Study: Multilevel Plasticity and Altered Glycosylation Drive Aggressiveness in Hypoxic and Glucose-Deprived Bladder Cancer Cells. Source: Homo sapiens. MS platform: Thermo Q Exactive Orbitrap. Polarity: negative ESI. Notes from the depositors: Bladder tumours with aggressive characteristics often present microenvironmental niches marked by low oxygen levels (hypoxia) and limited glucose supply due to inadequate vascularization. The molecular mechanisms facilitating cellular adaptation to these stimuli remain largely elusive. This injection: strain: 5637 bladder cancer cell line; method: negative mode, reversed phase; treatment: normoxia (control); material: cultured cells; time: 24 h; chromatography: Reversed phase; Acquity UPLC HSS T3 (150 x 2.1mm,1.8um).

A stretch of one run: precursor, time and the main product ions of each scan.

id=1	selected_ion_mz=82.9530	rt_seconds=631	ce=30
54.0251 | 0.6
66.9580 | 8.1
82.9530 | 100.0

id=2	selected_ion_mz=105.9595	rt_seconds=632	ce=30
55.9362 | 2.8
65.0132 | 7.5
105.9595 | 100.0

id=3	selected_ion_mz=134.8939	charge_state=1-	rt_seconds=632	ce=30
99.9248 | 2.9
134.8939 | 100.0

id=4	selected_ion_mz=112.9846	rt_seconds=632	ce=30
68.9946 | 100.0
112.9846 | 3.6

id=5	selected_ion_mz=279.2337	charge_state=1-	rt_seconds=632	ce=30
56.9218 | 2.7
90.8707 | 3.3
103.8577 | 2.8
114.8573 | 3.7
159.8686 | 3.0
279.2340 | 100.0

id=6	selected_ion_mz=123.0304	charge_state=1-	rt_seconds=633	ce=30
79.9560 | 14.2
96.0194 | 100.0

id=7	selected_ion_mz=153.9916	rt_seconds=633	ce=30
85.0033 | 62.1
87.9995 | 91.2
127.0255 | 100.0
153.9918 | 65.1

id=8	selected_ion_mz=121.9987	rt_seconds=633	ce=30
61.9872 | 39.2
85.1015 | 16.8
94.9798 | 28.1
96.0195 | 100.0
100.0123 | 17.7

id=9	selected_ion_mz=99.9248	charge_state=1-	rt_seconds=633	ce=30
58.8542 | 1.8
60.2812 | 1.7
62.6229 | 1.8
99.9249 | 100.0

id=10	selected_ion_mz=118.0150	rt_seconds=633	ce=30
66.0086 | 100.0
100.9251 | 4.3
101.9234 | 1.8
118.0152 | 68.4

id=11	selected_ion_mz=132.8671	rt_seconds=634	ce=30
65.9971 | 2.5
68.9946 | 40.0
80.0062 | 1.2
106.0403 | 1.4
112.9845 | 13.5
115.9197 | 19.4
132.8671 | 100.0

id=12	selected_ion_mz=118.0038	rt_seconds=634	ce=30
66.0086 | 100.0
100.9250 | 6.6
101.9235 | 1.2
118.0040 | 15.0

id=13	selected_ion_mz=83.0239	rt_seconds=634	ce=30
66.9580 | 15.3
83.0240 | 100.0

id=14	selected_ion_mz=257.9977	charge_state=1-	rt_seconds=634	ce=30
70.0184 | 19.4
96.0112 | 18.7
152.1205 | 26.7
225.9839 | 26.3
237.9919 | 100.0

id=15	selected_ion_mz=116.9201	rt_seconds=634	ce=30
66.0086 | 45.0
73.0282 | 3.2
90.0086 | 13.0
99.9248 | 100.0
100.9248 | 9.8

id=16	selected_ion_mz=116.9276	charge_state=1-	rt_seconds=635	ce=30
66.0086 | 21.4
90.0090 | 4.4
96.0344 | 0.6
99.9248 | 25.8
100.9249 | 3.9
116.9277 | 100.0

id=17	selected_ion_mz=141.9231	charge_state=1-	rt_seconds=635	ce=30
99.9248 | 100.0
100.9249 | 5.7
109.9329 | 10.1
141.9230 | 4.7

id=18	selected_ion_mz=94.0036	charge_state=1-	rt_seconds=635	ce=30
55.8519 | 13.2
64.6576 | 13.8
65.9971 | 16.9
66.0086 | 19.1
77.5817 | 14.2
80.8481 | 15.1
94.0036 | 100.0

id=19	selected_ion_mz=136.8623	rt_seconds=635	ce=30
65.0132 | 8.9
65.9972 | 8.8
66.0084 | 11.3
71.9595 | 4.5
79.9562 | 5.5
80.9642 | 5.0
99.9248 | 31.8
109.0513 | 5.3
109.9983 | 6.3
136.8625 | 100.0

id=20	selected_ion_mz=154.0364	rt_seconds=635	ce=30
66.0083 | 6.2
85.0034 | 67.9
87.9993 | 100.0
92.9857 | 6.6
127.0253 | 96.4

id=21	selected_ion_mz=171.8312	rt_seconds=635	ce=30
55.9053 | 7.3
59.9377 | 7.7
71.0191 | 8.3
134.8646 | 100.0
136.8620 | 87.5
171.8313 | 14.8

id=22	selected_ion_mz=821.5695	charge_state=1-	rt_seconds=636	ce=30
57.9388 | 3.0
61.9871 | 100.0
67.9137 | 2.9
208.0794 | 3.9
419.9001 | 3.6
462.7623 | 3.3
716.3934 | 3.8

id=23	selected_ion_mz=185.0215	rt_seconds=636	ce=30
62.9501 | 5.1
65.9459 | 5.1
66.0086 | 6.8
75.9053 | 5.3
90.0087 | 100.0
99.9237 | 5.5
158.0105 | 5.6
158.0469 | 9.4
165.1663 | 5.5
185.0221 | 23.9

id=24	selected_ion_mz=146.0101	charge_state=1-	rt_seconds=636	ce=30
61.9871 | 100.0
146.0103 | 7.3

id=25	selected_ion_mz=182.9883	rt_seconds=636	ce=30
68.9945 | 59.4
112.9847 | 100.0

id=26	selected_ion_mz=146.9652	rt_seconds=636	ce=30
61.9871 | 100.0

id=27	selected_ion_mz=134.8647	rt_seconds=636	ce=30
99.9247 | 18.9
134.8650 | 100.0

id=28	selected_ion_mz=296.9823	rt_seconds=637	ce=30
50.9878 | 3.9
68.9945 | 44.2
112.9847 | 100.0
183.0110 | 5.8
186.2392 | 4.9
226.9109 | 4.9
248.2744 | 4.9

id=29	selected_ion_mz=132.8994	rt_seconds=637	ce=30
68.9946 | 87.8
71.0127 | 3.0
90.0086 | 6.4
106.0042 | 3.9
106.0401 | 3.2
112.9849 | 26.3
115.9199 | 39.1
116.9201 | 3.9
129.0177 | 3.5
132.8995 | 100.0

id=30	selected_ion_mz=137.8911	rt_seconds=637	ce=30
63.0646 | 4.2
77.9643 | 12.8
84.8995 | 4.4
96.9590 | 73.2
108.0207 | 11.5
137.8911 | 100.0
